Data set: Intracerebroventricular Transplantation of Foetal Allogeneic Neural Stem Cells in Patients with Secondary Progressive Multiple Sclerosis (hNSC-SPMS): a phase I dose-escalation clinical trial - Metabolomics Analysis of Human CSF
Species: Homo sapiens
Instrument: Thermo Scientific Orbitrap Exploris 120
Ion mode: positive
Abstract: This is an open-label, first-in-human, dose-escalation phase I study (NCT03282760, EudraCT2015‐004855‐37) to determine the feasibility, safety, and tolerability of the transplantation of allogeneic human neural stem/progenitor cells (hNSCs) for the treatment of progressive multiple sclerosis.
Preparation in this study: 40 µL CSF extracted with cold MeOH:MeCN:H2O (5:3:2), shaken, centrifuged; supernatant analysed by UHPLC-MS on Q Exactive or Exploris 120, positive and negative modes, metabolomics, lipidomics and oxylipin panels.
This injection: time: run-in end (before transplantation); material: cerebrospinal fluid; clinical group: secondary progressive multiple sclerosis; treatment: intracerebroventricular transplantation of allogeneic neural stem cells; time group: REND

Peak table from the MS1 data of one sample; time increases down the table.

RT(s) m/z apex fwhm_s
119 91.058 2.9e5 1
119 434.306 1.5e5 9
119 131.089 1.4e5 1
119 112.520 1.1e5 3
119 111.081 1.0e5 4
119 309.205 7.2e4 5
119 414.281 7.2e4 2
119 209.117 7.0e4 4
119 425.774 6.7e4 2
119 179.064 2.3e5 1
119 202.016 1.9e5 1
119 249.110 1.8e5 2
119 406.748 1.0e5 8
119 406.758 1.0e5 4
119 383.204 9.9e4 11
119 293.172 9.6e4 8
119 187.126 5.6e4 3
119 211.097 4.2e5 1
119 139.075 2.2e5 1
119 433.298 1.8e5 7
119 205.017 1.8e5 13
119 268.063 1.3e5 1
119 217.081 7.5e4 1
119 129.091 6.7e4 2
119 350.230 5.8e4 2
119 209.946 5.5e4 5
119 300.262 5.2e4 4
119 419.756 2.7e5 9
119 413.756 1.1e5 6
119 129.127 1.0e5 1
119 307.152 1.0e5 4
119 198.185 9.7e4 1
119 257.211 5.4e4 5
120 408.257 5.3e5 11
120 230.248 3.5e5 1
120 444.764 1.2e5 8
120 241.144 1.0e5 8
120 411.758 1.0e5 12
120 365.194 8.7e4 14
120 179.107 8.6e4 5
120 787.666 7.1e4 6
120 305.136 6.9e4 2
120 185.117 6.7e4 4
120 369.352 5.5e4 4
120 349.162 4.9e4 2
120 238.120 4.4e5 1
120 161.096 4.0e5 1
120 280.188 3.5e5 1
120 183.138 2.7e5 2
120 258.206 2.0e5 1
120 165.127 1.5e5 2
120 99.081 1.4e5 2
120 295.151 1.3e5 2
120 758.626 1.2e5 11
120 201.149 1.1e5 2
120 506.361 4.9e4 2
120 389.251 1.9e5 1
120 369.264 1.9e5 1
120 203.081 1.7e5 2
120 203.086 1.0e5 2
120 434.273 7.8e4 8
120 323.147 7.5e4 8
120 704.213 5.7e4 4
120 165.991 4.9e4 2
120 103.956 4.7e5 22
120 151.123 3.4e5 1
120 230.106 2.1e5 1
120 544.347 2.0e5 2
120 250.619 1.4e5 2
120 288.253 1.3e5 1
120 241.180 6.7e4 4
120 325.162 6.2e4 3
120 294.866 5.1e4 2
121 212.164 5.1e5 1
121 422.311 3.7e5 1
121 776.233 3.2e5 11
121 288.290 2.0e5 2
121 521.118 1.9e5 7
121 145.979 1.5e5 17
121 413.780 1.2e5 6
121 443.241 1.1e5 1
121 392.288 8.7e4 7
121 220.206 8.3e4 1
121 147.977 8.0e4 15
121 407.259 7.8e4 8
121 167.070 7.7e4 3
121 810.654 6.8e4 5
121 224.988 6.2e4 3
121 270.215 5.2e4 7
121 171.149 8.1e5 1
121 221.115 3.4e5 2
121 538.145 3.2e5 7
121 105.954 2.2e5 22
121 433.772 1.3e5 6
121 181.122 1.2e5 6
121 397.325 1.0e5 10
121 311.221 6.2e4 11
121 420.258 1.6e5 8
121 420.290 1.5e5 8
121 421.766 1.4e5 9
121 297.167 1.3e5 2
121 799.669 1.1e5 10
121 277.141 9.9e4 3
121 424.766 9.3e4 9
121 406.776 7.1e4 2
121 801.556 6.3e4 3
121 209.117 5.5e4 1
121 261.110 5.2e4 1
121 158.081 5.2e4 3
121 293.196 5.3e5 1
121 147.984 4.8e5 18
121 145.076 4.1e5 1
121 310.223 1.3e5 1
121 478.330 6.3e4 6
121 307.188 6.1e4 6
122 186.131 4.1e5 8
122 413.266 2.2e5 9
122 408.759 1.9e5 6
122 263.125 1.8e5 2
122 543.100 1.4e5 7
122 286.274 1.1e5 1
122 245.211 7.7e4 3
122 419.766 7.1e4 6
122 813.559 6.6e4 7
122 399.758 5.8e4 5
122 199.130 3.2e5 1
122 783.186 1.1e5 14
122 327.253 8.3e4 15
122 391.333 7.0e4 2
122 718.576 4.9e4 2
122 300.262 4.8e4 4
122 391.284 3.5e5 8
122 433.265 2.8e5 12
122 230.248 1.3e5 1
122 258.170 1.2e5 1
122 181.086 1.2e5 1
122 321.167 7.5e4 5
122 237.146 7.1e4 6
122 271.151 7.0e4 2
122 126.055 5.1e4 8
122 703.576 4.7e4 5
123 227.201 2.7e5 2
123 415.052 2.6e5 2
123 757.622 2.0e5 11
123 191.128 1.4e5 1
123 158.964 1.3e5 8
123 101.060 1.3e5 2
123 379.314 8.0e4 6
123 199.169 5.3e4 1
123 230.211 5.1e5 1
123 777.233 2.1e5 11
123 407.346 1.9e5 6
123 357.049 1.7e5 2
123 215.164 1.3e5 2
123 265.141 1.1e5 3
123 428.771 9.2e4 8
123 801.055 7.3e4 11
123 275.258 5.6e4 2
123 357.301 2.7e5 8
123 197.154 1.4e5 2
123 311.183 1.2e5 2
123 243.159 1.0e5 2
123 233.115 9.5e4 2
123 296.258 8.0e4 2
123 161.132 6.9e4 1
123 370.811 6.8e4 6
123 193.122 5.1e4 2
123 209.154 5.9e5 1
123 313.162 3.2e5 1
123 384.325 2.4e5 7
123 393.330 1.4e5 7
123 179.143 1.2e5 2
123 398.842 1.1e5 9
123 115.077 1.0e5 2
123 336.251 9.4e4 1
123 271.190 9.4e4 1
123 251.161 7.9e4 3
123 109.101 7.2e4 4
123 184.073 6.7e4 10
123 291.157 5.7e4 5
123 207.138 5.0e4 2
123 336.326 4.9e4 9
124 375.212 2.2e5 2
124 406.338 2.0e5 7
124 778.231 1.7e5 11
124 234.114 1.5e5 1
124 255.157 9.9e4 1
124 746.571 6.6e4 10
124 267.196 6.6e4 11
124 165.127 6.3e4 1
124 248.162 3.1e5 1
124 226.180 2.5e5 1
124 174.128 1.7e5 35
124 125.096 1.5e5 1
124 269.138 8.9e4 5
124 239.164 4.7e4 5
124 113.071 6.0e5 1
124 302.305 5.6e5 1
124 235.130 5.0e5 1
124 213.600 4.6e5 2
124 387.274 3.8e5 2
124 85.076 3.4e5 4
124 83.060 3.2e5 2
124 140.082 2.2e5 2
124 90.008 2.2e5 3
124 124.087 2.2e5 3
124 213.149 1.9e5 1
124 195.138 1.9e5 1
124 385.167 1.4e5 1
124 185.117 9.0e4 1
124 787.545 6.7e4 5
124 350.230 6.2e4 2
124 355.278 5.2e4 4
124 113.518 5.2e4 4
124 206.513 5.0e5 1
124 339.054 2.8e5 1
124 742.575 1.6e5 10
124 318.300 1.5e5 1
124 361.036 1.4e5 1
124 397.834 1.1e5 5
124 322.078 8.9e4 2
124 812.554 6.8e4 4
124 285.131 6.8e4 1
124 115.077 6.3e4 4
124 389.112 5.8e4 2
124 419.766 5.4e4 7
125 258.279 4.2e5 1
125 225.044 3.9e5 2
125 189.040 3.9e5 1
125 795.574 3.3e5 10
125 201.077 2.9e5 1
125 759.639 1.6e5 10
125 371.317 1.5e5 6
125 155.016 1.4e5 1
125 772.621 8.6e4 10
125 316.285 7.7e4 3
125 733.614 6.8e4 5
125 795.069 6.6e4 5
125 783.638 6.4e4 12
125 281.051 6.1e4 2
125 351.215 5.8e4 4
125 373.220 3.1e5 1
125 746.607 2.1e5 11
125 370.309 1.3e5 10
125 809.653 1.3e5 12
125 199.169 1.1e5 1
125 183.138 5.9e4 8
125 149.023 5.3e4 3
125 237.221 5.0e4 3
125 397.333 2.0e5 8
125 808.077 1.6e5 3
125 810.093 1.1e5 5
125 774.600 1.1e5 9
125 384.827 1.0e5 3
125 784.077 6.6e4 5
125 391.333 5.7e4 2
126 161.081 2.4e5 2
126 301.199 1.1e5 2
126 214.253 9.1e4 2
126 366.307 8.8e4 8
126 820.077 5.0e4 4
126 136.022 5.4e5 1
126 688.162 3.1e5 5
126 398.341 2.1e5 8
126 265.177 7.4e4 1
126 239.128 5.2e5 1
126 113.071 3.6e5 1
126 348.215 1.4e5 2
126 393.832 9.5e4 8
126 101.071 8.9e4 3
126 393.298 6.2e4 4
126 241.216 6.0e4 2
126 338.342 5.5e4 16
126 693.117 1.7e5 6
126 435.236 1.1e5 1
126 411.272 6.0e4 2
126 285.206 5.6e4 5
127 298.111 2.1e5 2
127 797.085 1.7e5 6
127 809.084 1.6e5 3
127 783.069 1.6e5 6
127 263.162 9.7e4 2
127 225.185 6.4e4 8
127 268.188 6.3e4 1
127 109.101 5.0e4 2
127 211.169 5.4e5 1
127 193.159 5.1e5 1
127 175.148 3.8e5 1
127 308.222 1.8e5 2
127 229.180 1.3e5 1
127 133.101 7.8e4 1
127 374.327 7.4e4 1
127 312.253 7.4e4 6
127 790.623 6.2e4 12
127 191.164 4.2e5 1
127 285.167 2.9e5 1
127 139.112 1.5e5 1
127 257.172 1.3e5 1
127 157.122 1.1e5 3
127 800.673 6.1e4 11
127 240.196 8.2e5 1
127 159.969 7.8e5 1
127 207.032 6.2e5 1
127 768.591 6.1e5 10
127 794.568 5.9e5 1
127 772.586 5.3e5 9
127 304.894 5.1e5 1
127 140.068 5.1e5 1
127 225.043 5.0e5 1
127 731.607 4.8e5 11
127 813.685 4.8e5 11
127 816.588 4.4e5 1
127 794.606 4.4e5 12
127 900.571 4.4e5 1
127 780.552 4.3e5 1
127 362.926 4.2e5 1
127 790.573 3.9e5 1
127 785.653 3.9e5 12
127 180.990 3.9e5 1
127 833.651 3.7e5 1
127 766.573 3.5e5 1
127 856.583 3.4e5 1
127 430.914 3.2e5 1
127 294.939 3.0e5 1
127 270.978 3.0e5 1
127 753.588 2.9e5 1
127 744.591 2.9e5 11
127 835.667 2.6e5 1
127 818.605 2.4e5 1
127 918.543 2.3e5 1
127 138.995 2.2e5 1
127 181.988 2.2e5 1
127 186.981 2.1e5 1
127 756.552 2.1e5 1
127 734.570 2.1e5 12
127 807.635 2.1e5 2
127 216.923 1.9e5 1
127 372.882 1.9e5 1
127 792.589 1.9e5 1
127 874.554 1.9e5 1
127 779.604 1.8e5 1
127 183.986 1.6e5 1
127 944.559 1.6e5 2
127 249.058 1.4e5 1
127 139.963 1.4e5 1
127 377.023 1.4e5 1
127 200.000 1.3e5 2
127 764.557 1.3e5 1
127 440.869 1.3e5 1
127 498.901 8.3e4 2
127 743.579 7.8e4 11
127 825.561 7.2e4 6
127 775.604 6.4e4 10
128 811.669 5.5e5 11
128 263.056 5.0e5 1
128 758.570 4.3e5 11
128 770.607 2.1e5 12
128 718.575 9.3e4 4
128 325.199 9.3e4 1
128 820.622 9.2e4 9
128 266.087 8.9e4 2
128 741.196 8.3e4 7
128 799.604 8.2e4 3
128 296.259 7.3e4 3
128 822.637 6.7e4 11
128 812.553 6.5e4 2
128 336.251 5.8e4 4
128 824.556 4.9e4 3
128 158.154 7.6e5 1
128 785.589 7.0e5 13
128 151.112 4.3e5 1
128 796.622 2.3e5 11
128 109.065 2.0e5 1
128 798.093 1.3e5 8
128 747.610 1.2e5 11
128 800.553 1.1e5 2
128 151.123 1.0e5 2
128 703.575 5.1e4 2
128 259.094 4.7e5 1
128 301.075 4.6e5 1
128 206.131 4.4e5 1
128 375.212 3.0e5 1
128 205.143 2.4e5 1
128 294.243 1.6e5 3
128 199.181 1.3e5 2
128 822.092 7.4e4 8
128 151.075 6.8e4 2
128 185.081 6.5e4 2
128 788.047 5.9e4 2
129 110.522 5.7e5 4
129 113.071 4.3e5 1
129 334.235 3.0e5 2
129 409.256 2.7e5 2
129 209.154 2.5e5 1
129 796.583 2.4e5 9
129 124.087 2.3e5 1
129 241.074 2.0e5 1
129 99.014 1.9e5 4
129 182.154 1.7e5 1
129 87.092 1.4e5 1
